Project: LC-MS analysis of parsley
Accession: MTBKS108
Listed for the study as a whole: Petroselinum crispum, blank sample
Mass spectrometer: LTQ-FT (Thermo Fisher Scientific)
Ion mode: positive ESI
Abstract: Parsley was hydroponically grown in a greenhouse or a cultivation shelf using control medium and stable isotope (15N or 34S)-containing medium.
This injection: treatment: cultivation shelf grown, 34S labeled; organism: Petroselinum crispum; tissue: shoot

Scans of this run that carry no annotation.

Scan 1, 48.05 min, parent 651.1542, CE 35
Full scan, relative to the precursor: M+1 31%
- Major [> 20 %]: 271.0746	272.0678	519.1730	520.1824
- Moderate [5–20 %]: 273.1782	476.2035	521.2911	566.0247
- Minor [≤ 5 %]: 403.1427	404.2025	433.2911	434.2008	435.1997	567.2133

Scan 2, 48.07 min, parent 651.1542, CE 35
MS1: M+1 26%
- Major [> 20 %]: 271.0629	519.2399
- Moderate [5–20 %]: 565.1755
- Minor [≤ 5 %]: 433.0774	475.2928

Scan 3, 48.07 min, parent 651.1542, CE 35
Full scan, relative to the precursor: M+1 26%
- Major [> 20 %]: 271.0797	519.2135
- Moderate [5–20 %]: 272.0259	433.1406	520.1747	565.2071
- Minor [≤ 5 %]: 475.2911

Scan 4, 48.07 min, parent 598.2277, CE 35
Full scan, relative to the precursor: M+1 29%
- Major [> 20 %]: 416.2316	434.2389
- Moderate [5–20 %]: 252.1753	270.2384	452.2766
- Minor [≤ 5 %]: 288.2468	408.2797	455.2775	554.5146

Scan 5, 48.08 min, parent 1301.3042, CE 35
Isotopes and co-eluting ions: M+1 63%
- Major [> 20 %]: 481.4718	1169.8191

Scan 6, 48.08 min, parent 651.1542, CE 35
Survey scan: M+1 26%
- Major [> 20 %]: 271.0901	272.0629	519.1645	520.1436	521.1495
- Moderate [5–20 %]: 273.1008	434.2080	566.1987
- Minor [≤ 5 %]: 403.1990	404.2614	433.1060	476.1812	565.4882	567.1847

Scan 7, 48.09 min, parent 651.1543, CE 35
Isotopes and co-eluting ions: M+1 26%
- Major [> 20 %]: 271.0883	519.2319
- Moderate [5–20 %]: 433.1396	565.1696
- Minor [≤ 5 %]: 403.1735	475.2086

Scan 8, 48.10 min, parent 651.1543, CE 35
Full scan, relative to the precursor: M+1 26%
- Major [> 20 %]: 271.0936	519.1949
- Moderate [5–20 %]: 272.1599	520.2679	565.1555
- Minor [≤ 5 %]: 433.0845	475.2454

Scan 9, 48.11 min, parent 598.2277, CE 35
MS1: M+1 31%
- Major [> 20 %]: 416.2289	434.2748
- Moderate [5–20 %]: 252.1197	270.1368	452.3147
- Minor [≤ 5 %]: 455.2396	554.3990

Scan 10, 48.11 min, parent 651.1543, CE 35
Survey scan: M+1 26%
- Major [> 20 %]: 271.0876	272.0916	519.1726	520.1970	521.2316
- Moderate [5–20 %]: 273.1006	434.1535	566.1045
- Minor [≤ 5 %]: 403.1479	404.1904	433.1152	475.4395	476.2967	567.2051

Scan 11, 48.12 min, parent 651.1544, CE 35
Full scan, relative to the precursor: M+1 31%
- Major [> 20 %]: 271.1031	519.1442
- Moderate [5–20 %]: 272.1237	520.2062	565.1133
- Minor [≤ 5 %]: 433.2098	475.1680

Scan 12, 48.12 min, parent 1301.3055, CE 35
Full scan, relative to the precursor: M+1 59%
- Major [> 20 %]: 1242.3191

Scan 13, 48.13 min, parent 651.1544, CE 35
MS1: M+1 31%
- Major [> 20 %]: 271.1028	272.0880	519.3250	520.2067
- Moderate [5–20 %]: 273.1799	434.1058	476.1122	521.1312	566.1829
- Minor [≤ 5 %]: 404.2183	433.1124

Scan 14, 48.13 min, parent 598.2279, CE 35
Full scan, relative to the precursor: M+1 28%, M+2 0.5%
- Major [> 20 %]: 416.2432	434.2658
- Moderate [5–20 %]: 252.1615	270.1586	452.2549
- Minor [≤ 5 %]: 408.3282	554.4492

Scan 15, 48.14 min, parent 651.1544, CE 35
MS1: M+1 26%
- Major [> 20 %]: 271.0734	519.1373
- Moderate [5–20 %]: 565.2321
- Minor [≤ 5 %]: 403.1899	433.1476	475.2514

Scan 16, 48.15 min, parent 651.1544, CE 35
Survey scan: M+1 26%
- Major [> 20 %]: 271.0982	519.1828
- Moderate [5–20 %]: 272.1892	520.2010
- Minor [≤ 5 %]: 403.2027	433.1672	475.1732	565.2037

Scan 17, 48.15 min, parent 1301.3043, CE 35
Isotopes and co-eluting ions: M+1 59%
- Major [> 20 %]: 531.3068

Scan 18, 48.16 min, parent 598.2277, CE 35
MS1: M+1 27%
- Major [> 20 %]: 416.2682	434.2421
- Moderate [5–20 %]: 252.1733	270.1878	452.3042
- Minor [≤ 5 %]: 455.2798	554.3536

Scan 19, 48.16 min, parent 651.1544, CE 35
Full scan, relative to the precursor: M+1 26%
- Major [> 20 %]: 271.0699	272.0823	519.1600	520.1816
- Moderate [5–20 %]: 273.1382	434.2612	476.2406	521.2092	566.1583
- Minor [≤ 5 %]: 404.3294	433.2982

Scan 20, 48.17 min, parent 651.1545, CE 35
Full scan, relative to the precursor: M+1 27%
- Major [> 20 %]: 271.0626	519.2650
- Moderate [5–20 %]: 433.1519	565.1978
- Minor [≤ 5 %]: 475.1345	501.2697

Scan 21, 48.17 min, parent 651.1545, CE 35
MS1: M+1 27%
- Major [> 20 %]: 271.1048	519.1723
- Moderate [5–20 %]: 272.1690	520.2991	565.1843
- Minor [≤ 5 %]: 433.1569	475.2698	566.1508

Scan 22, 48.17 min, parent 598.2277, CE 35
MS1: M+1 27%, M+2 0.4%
- Major [> 20 %]: 416.2858	434.2391
- Moderate [5–20 %]: 252.1247	270.1813	452.2939
- Minor [≤ 5 %]: 408.2773	455.2118	554.3694

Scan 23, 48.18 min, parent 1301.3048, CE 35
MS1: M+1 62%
- Major [> 20 %]: 1301.0227

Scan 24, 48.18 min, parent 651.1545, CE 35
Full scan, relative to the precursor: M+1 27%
- Major [> 20 %]: 271.0876	272.0815	519.1763	520.1797
- Moderate [5–20 %]: 273.2158	434.1756	521.2465	566.0090
- Minor [≤ 5 %]: 433.1213	476.1728

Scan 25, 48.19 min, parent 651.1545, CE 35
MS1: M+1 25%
- Major [> 20 %]: 271.0909	519.2521
- Moderate [5–20 %]: 433.1281	565.2251
- Minor [≤ 5 %]: 475.2379

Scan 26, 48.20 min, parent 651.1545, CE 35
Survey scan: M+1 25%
- Major [> 20 %]: 271.0890	519.1972
- Moderate [5–20 %]: 272.0354	520.2455	565.1286
- Minor [≤ 5 %]: 403.1885	433.1594	475.2322

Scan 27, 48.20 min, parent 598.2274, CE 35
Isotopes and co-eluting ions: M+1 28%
- Major [> 20 %]: 416.3027	434.2615
- Moderate [5–20 %]: 252.2152	270.2437	452.3617
- Minor [≤ 5 %]: 455.2121	554.3845

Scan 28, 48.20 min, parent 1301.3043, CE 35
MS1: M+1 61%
- Major [> 20 %]: 978.0991

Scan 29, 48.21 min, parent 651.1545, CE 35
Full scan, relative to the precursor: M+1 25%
- Major [> 20 %]: 271.0678	272.0783	519.1711	520.1895
- Moderate [5–20 %]: 273.0647	434.2310	521.1970	566.2570
- Minor [≤ 5 %]: 404.1565	433.1261	476.1634	502.2328	565.4024

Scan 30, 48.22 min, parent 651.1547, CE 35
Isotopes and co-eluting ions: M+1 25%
- Major [> 20 %]: 271.0782	519.1974
- Moderate [5–20 %]: 565.1867
- Minor [≤ 5 %]: 433.1990	475.2156

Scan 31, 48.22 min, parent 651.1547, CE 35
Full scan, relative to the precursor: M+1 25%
- Major [> 20 %]: 271.0810	519.1642
- Moderate [5–20 %]: 272.0860	520.1837	565.1597
- Minor [≤ 5 %]: 433.1093	475.2779

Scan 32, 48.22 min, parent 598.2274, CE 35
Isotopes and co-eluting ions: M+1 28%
- Major [> 20 %]: 416.2455	434.2427
- Moderate [5–20 %]: 252.2286	270.1501	452.2960
- Minor [≤ 5 %]: 455.2424	554.3559

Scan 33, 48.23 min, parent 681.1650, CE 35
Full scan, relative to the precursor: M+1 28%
- Major [> 20 %]: 301.1060	549.2209
- Moderate [5–20 %]: 286.0961	463.1717	595.0939
- Minor [≤ 5 %]: 258.1539	433.1507	505.1560

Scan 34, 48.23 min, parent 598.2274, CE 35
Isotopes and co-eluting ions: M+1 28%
- Major [> 20 %]: 416.2391	434.2270	435.2588
- Moderate [5–20 %]: 252.1200	270.2156	417.3248	452.3188
- Minor [≤ 5 %]: 453.2700	455.2219	554.3965

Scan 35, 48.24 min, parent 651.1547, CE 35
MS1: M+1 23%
- Major [> 20 %]: 271.0704	519.1362
- Moderate [5–20 %]: 433.1491	565.1998
- Minor [≤ 5 %]: 475.2353

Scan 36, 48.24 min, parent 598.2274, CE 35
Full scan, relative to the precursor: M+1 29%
- Major [> 20 %]: 416.2365	434.2622
- Moderate [5–20 %]: 252.1796	270.2704	452.2328	554.3740
- Minor [≤ 5 %]: 455.2357

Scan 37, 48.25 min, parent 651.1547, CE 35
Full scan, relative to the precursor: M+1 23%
- Major [> 20 %]: 271.1002	519.1479
- Moderate [5–20 %]: 272.1435	520.2487	565.2615
- Minor [≤ 5 %]: 433.1299	475.1750

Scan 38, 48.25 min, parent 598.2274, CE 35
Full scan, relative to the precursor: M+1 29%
- Major [> 20 %]: 416.2825	434.2488
- Moderate [5–20 %]: 252.1248	270.1559	417.3401	435.3530	452.2935
- Minor [≤ 5 %]: 453.2435	455.1819	554.3157

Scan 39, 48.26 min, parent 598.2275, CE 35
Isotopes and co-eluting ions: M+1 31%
- Major [> 20 %]: 416.2791	434.2093
- Moderate [5–20 %]: 252.2026	270.2180	452.3448	554.4000
- Minor [≤ 5 %]: 455.2290

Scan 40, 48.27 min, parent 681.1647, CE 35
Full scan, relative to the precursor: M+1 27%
- Major [> 20 %]: 301.1147	549.1653
- Moderate [5–20 %]: 286.1608	463.1246	595.0948
- Minor [≤ 5 %]: 258.0910	505.1029

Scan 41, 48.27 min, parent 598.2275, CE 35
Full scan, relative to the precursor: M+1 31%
- Major [> 20 %]: 416.2742	434.2415
- Moderate [5–20 %]: 252.0880	270.2278	417.2535	435.2263	452.2531
- Minor [≤ 5 %]: 453.2937	455.1366	554.4203

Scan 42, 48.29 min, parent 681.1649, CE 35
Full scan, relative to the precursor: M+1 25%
- Major [> 20 %]: 301.0811	549.1525
- Moderate [5–20 %]: 286.1092	463.2236	595.2427
- Minor [≤ 5 %]: 258.1232	505.1888

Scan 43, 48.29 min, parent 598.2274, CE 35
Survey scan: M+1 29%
- Major [> 20 %]: 416.2610	434.2591
- Moderate [5–20 %]: 252.2167	270.2097	452.3113
- Minor [≤ 5 %]: 455.2149	554.4327

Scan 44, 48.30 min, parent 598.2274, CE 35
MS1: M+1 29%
- Major [> 20 %]: 416.2496	434.2786
- Moderate [5–20 %]: 252.1312	270.1544	417.2587	435.3571	452.3089
- Minor [≤ 5 %]: 271.1197	453.2449	455.2424	554.3680

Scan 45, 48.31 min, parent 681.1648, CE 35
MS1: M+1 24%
- Major [> 20 %]: 301.1308	549.1481
- Moderate [5–20 %]: 286.1210	463.1357	595.1528
- Minor [≤ 5 %]: 258.0721	505.2085

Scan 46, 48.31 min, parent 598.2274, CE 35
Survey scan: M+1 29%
- Major [> 20 %]: 416.3083	434.2478
- Moderate [5–20 %]: 252.1177	270.1913	452.3468
- Minor [≤ 5 %]: 455.2256	554.4318

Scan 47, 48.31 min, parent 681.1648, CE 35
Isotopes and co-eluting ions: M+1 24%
- Major [> 20 %]: 301.1028	302.1206	549.1994
- Moderate [5–20 %]: 286.1113	550.1772	595.1168
- Minor [≤ 5 %]: 258.0684	287.1178	463.1495	505.1321	596.2435

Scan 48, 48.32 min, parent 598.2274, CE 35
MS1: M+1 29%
- Major [> 20 %]: 416.2706	434.2756
- Moderate [5–20 %]: 252.0894	270.2195	417.3350	435.2388	452.3145
- Minor [≤ 5 %]: 453.2034	455.2566	554.3950

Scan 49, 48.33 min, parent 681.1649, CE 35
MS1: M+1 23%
- Major [> 20 %]: 301.0836	549.2092
- Moderate [5–20 %]: 286.0621	463.0881	595.2036
- Minor [≤ 5 %]: 258.1114	505.0956

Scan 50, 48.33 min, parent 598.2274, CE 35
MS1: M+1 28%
- Major [> 20 %]: 416.2115	434.2766
- Moderate [5–20 %]: 252.1127	270.1903	452.2890
- Minor [≤ 5 %]: 455.2059	554.4155

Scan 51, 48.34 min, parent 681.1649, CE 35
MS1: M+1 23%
- Major [> 20 %]: 301.1128	549.1555
- Moderate [5–20 %]: 286.0772	302.1181	550.2546	595.1396
- Minor [≤ 5 %]: 258.1341	463.1483	505.0881

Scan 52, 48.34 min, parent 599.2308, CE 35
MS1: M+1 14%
- Major [> 20 %]: 416.2731	434.2238	435.3115
- Moderate [5–20 %]: 252.1320	270.2096	417.2312	452.2927
- Minor [≤ 5 %]: 253.2233	453.3450	455.1263	554.4051

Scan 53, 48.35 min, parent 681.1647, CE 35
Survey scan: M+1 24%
- Major [> 20 %]: 301.1015	549.1808
- Moderate [5–20 %]: 286.1729	595.1275
- Minor [≤ 5 %]: 258.1671	463.0947	505.1189

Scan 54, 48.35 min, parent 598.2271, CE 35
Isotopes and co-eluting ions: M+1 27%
- Major [> 20 %]: 416.2955	434.3083
- Moderate [5–20 %]: 252.1666	270.2444	452.3132
- Minor [≤ 5 %]: 455.2146	554.4088

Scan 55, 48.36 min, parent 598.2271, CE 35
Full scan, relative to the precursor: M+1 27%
- Major [> 20 %]: 416.2057	434.2280	435.3080
- Moderate [5–20 %]: 252.0900	270.1613	417.3286	452.2932
- Minor [≤ 5 %]: 253.1702	271.2251	453.2554	455.2275	554.4296

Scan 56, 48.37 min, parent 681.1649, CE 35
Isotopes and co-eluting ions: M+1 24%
- Major [> 20 %]: 301.1144	549.1494
- Moderate [5–20 %]: 286.1597	463.1536	595.1982
- Minor [≤ 5 %]: 505.1440

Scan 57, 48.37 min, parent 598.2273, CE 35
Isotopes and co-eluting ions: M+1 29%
- Major [> 20 %]: 416.2327	434.2606
- Moderate [5–20 %]: 252.0910	270.2327	452.2571
- Minor [≤ 5 %]: 408.2855	455.2714	554.3663

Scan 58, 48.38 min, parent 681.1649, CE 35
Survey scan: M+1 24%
- Major [> 20 %]: 301.1029	549.1701
- Moderate [5–20 %]: 286.1069	302.1455	463.1343	550.1619	595.1401
- Minor [≤ 5 %]: 258.1271	505.1671	596.1356

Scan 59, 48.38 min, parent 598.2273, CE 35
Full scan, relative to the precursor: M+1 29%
- Major [> 20 %]: 416.2277	434.2141	435.2964
- Moderate [5–20 %]: 252.0876	270.1913	417.3203	452.2628
- Minor [≤ 5 %]: 253.2290	453.3591	455.2416	554.3088

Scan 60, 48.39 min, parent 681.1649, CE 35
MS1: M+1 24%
- Major [> 20 %]: 301.1244	549.2236
- Moderate [5–20 %]: 286.1193	463.2219	595.1938
- Minor [≤ 5 %]: 505.1936	531.2081

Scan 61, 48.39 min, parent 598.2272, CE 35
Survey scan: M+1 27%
- Major [> 20 %]: 416.2278	434.2079
- Moderate [5–20 %]: 252.1699	270.1335	452.2427
- Minor [≤ 5 %]: 408.3180	455.1721	554.4396

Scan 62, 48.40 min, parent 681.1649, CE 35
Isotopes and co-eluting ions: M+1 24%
- Major [> 20 %]: 301.1215	302.0965	549.2128
- Moderate [5–20 %]: 286.0622	550.2568	595.1226
- Minor [≤ 5 %]: 258.1554	463.0947	505.2098	596.1546

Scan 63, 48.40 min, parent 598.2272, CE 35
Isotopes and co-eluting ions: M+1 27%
- Major [> 20 %]: 416.2311	434.2344
- Moderate [5–20 %]: 252.1113	270.2123	417.2349	435.2428	452.2827
- Minor [≤ 5 %]: 253.1948	453.3289	455.2120	554.2537

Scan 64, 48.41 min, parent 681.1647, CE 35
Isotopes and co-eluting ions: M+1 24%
- Major [> 20 %]: 301.0753	549.2609
- Moderate [5–20 %]: 286.1235	463.2488	595.0864
- Minor [≤ 5 %]: 258.1911	505.2156

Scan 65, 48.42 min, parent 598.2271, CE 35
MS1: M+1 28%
- Major [> 20 %]: 252.1537	416.2420	434.2712
- Moderate [5–20 %]: 270.1670	452.2867
- Minor [≤ 5 %]: 455.1714	554.4000

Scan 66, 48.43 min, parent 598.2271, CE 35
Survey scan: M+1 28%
- Major [> 20 %]: 416.2101	434.2654
- Moderate [5–20 %]: 252.1277	270.2048	417.2071	435.2749	452.3499
- Minor [≤ 5 %]: 253.0726	453.3696	455.1516	554.4045

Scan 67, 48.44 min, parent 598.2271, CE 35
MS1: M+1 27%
- Major [> 20 %]: 252.2384	416.3078	434.2295
- Moderate [5–20 %]: 270.2645	452.3608
- Minor [≤ 5 %]: 455.1176	554.4716

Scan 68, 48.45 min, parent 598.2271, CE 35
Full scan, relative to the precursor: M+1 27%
- Major [> 20 %]: 416.2359	434.2561	435.3055
- Moderate [5–20 %]: 252.0744	270.1490	417.3176	452.3088
- Minor [≤ 5 %]: 453.2601	455.1837	554.3869

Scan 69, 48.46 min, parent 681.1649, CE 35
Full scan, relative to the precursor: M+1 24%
- Major [> 20 %]: 301.1039	549.1857
- Moderate [5–20 %]: 286.0796	463.1421	595.0785
- Minor [≤ 5 %]: 258.1147	505.2317

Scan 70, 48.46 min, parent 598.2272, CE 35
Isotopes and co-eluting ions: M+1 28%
- Major [> 20 %]: 252.1505	416.2144	434.2261
- Moderate [5–20 %]: 270.1525	452.2958
- Minor [≤ 5 %]: 408.3379	455.3134	554.3555

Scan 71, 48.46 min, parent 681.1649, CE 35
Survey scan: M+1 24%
- Major [> 20 %]: 301.0949	302.1221	549.1727
- Moderate [5–20 %]: 286.1569	550.2308	595.1188
- Minor [≤ 5 %]: 258.0717	463.1475	464.2468	505.1310	596.1915

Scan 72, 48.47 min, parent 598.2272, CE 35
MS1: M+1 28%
- Major [> 20 %]: 252.1115	416.2110	434.2608
- Moderate [5–20 %]: 270.1219	417.2764	435.3663	452.3163
- Minor [≤ 5 %]: 253.2026	453.3382	455.3716	554.3357

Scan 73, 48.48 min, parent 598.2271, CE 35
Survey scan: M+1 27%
- Major [> 20 %]: 252.1345	416.2161	434.2180
- Moderate [5–20 %]: 270.2527	452.3099
- Minor [≤ 5 %]: 210.2241	455.2375	554.3193

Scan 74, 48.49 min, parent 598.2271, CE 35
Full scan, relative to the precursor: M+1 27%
- Major [> 20 %]: 416.1964	434.2490
- Moderate [5–20 %]: 252.1380	270.1180	417.2593	435.3040	452.3237
- Minor [≤ 5 %]: 253.2271	453.2795	455.1732	554.3834

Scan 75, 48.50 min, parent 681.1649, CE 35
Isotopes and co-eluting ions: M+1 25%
- Major [> 20 %]: 301.0857	549.1377
- Moderate [5–20 %]: 286.1513	463.1814	595.2180
- Minor [≤ 5 %]: 258.1066	505.2270

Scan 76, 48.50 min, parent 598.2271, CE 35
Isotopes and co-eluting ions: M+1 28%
- Major [> 20 %]: 252.1823	416.2411	434.2347
- Moderate [5–20 %]: 270.1499	452.2770
- Minor [≤ 5 %]: 455.2270	554.3126

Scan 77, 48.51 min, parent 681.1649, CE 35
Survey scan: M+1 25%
- Major [> 20 %]: 301.1324	549.1718
- Moderate [5–20 %]: 286.0512	302.0915	550.1439	595.0933
- Minor [≤ 5 %]: 258.1406	463.1146	505.0865	596.1707

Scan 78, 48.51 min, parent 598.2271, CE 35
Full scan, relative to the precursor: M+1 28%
- Major [> 20 %]: 252.0914	416.2424	434.2755	435.3372
- Moderate [5–20 %]: 270.2227	417.3090	452.2966
- Minor [≤ 5 %]: 253.1815	453.2805	455.3218	554.3245

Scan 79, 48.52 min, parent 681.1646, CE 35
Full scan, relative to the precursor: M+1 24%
- Major [> 20 %]: 301.1160	549.1366
- Moderate [5–20 %]: 286.0603	463.1983	595.1360
- Minor [≤ 5 %]: 258.1974	505.1335

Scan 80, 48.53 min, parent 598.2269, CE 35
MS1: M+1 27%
- Major [> 20 %]: 252.2044	416.2288	434.2617
- Moderate [5–20 %]: 270.2250	452.3122	554.3045
- Minor [≤ 5 %]: 210.1109	288.2429	408.2923	455.2612

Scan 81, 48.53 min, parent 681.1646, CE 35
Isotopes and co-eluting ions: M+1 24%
- Major [> 20 %]: 301.1437	549.1700
- Moderate [5–20 %]: 286.1121	302.1817	463.1269	550.1454	595.1125
- Minor [≤ 5 %]: 258.1793	505.1120

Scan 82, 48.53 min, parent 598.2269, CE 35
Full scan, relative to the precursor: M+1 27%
- Major [> 20 %]: 252.2189	416.2306	434.2591	435.2654
- Moderate [5–20 %]: 270.1626	417.1754	452.3231
- Minor [≤ 5 %]: 253.2169	453.3715	455.2513	554.3459

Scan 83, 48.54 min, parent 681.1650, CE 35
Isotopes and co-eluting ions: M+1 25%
- Major [> 20 %]: 301.1046	549.1774
- Moderate [5–20 %]: 286.0784	463.1096	595.2848
- Minor [≤ 5 %]: 258.0358	505.1879

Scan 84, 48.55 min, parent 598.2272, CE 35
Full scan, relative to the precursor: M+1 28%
- Major [> 20 %]: 252.1883	416.3106	434.2529
- Moderate [5–20 %]: 270.2651	452.2748
- Minor [≤ 5 %]: 408.3550	455.2036	554.4413

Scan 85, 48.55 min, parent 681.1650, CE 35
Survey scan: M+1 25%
- Major [> 20 %]: 301.1451	302.1815	549.1782
- Moderate [5–20 %]: 286.0758	550.2361	595.1471
- Minor [≤ 5 %]: 258.0469	463.1873	505.2090	596.2715

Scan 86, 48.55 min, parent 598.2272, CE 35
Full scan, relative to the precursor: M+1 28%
- Major [> 20 %]: 252.1187	416.2495	434.2488	435.3183
- Moderate [5–20 %]: 270.1328	417.2698	452.2936
- Minor [≤ 5 %]: 253.2056	453.3120	455.2000	554.4656

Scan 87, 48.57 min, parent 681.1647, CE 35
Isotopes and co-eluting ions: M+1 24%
- Major [> 20 %]: 301.1978	549.1683
- Moderate [5–20 %]: 286.1573	595.1313
- Minor [≤ 5 %]: 258.1567	463.1969	505.1951

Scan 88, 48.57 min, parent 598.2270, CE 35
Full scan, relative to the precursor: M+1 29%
- Major [> 20 %]: 252.1641	416.2727	434.2788
- Moderate [5–20 %]: 270.1955	452.2789
- Minor [≤ 5 %]: 210.0779	408.3556	455.1693	554.3539

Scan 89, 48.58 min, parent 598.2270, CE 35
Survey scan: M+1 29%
- Major [> 20 %]: 252.1375	416.2247	434.2249	435.2244
- Moderate [5–20 %]: 270.1862	417.3344	452.3112
- Minor [≤ 5 %]: 253.2086	455.1548	554.3094

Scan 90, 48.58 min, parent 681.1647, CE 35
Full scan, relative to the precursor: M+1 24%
- Major [> 20 %]: 301.1494	302.1468	550.1528	551.1772
- Moderate [5–20 %]: 286.0813	287.1857	303.1539	464.1603	549.1774	596.1623
- Minor [≤ 5 %]: 258.0078	463.1801	506.2370	597.2007

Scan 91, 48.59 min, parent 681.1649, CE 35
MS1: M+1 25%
- Major [> 20 %]: 301.0811	549.1755
- Moderate [5–20 %]: 286.1225	463.1750	595.1430
- Minor [≤ 5 %]: 258.2075	505.2632
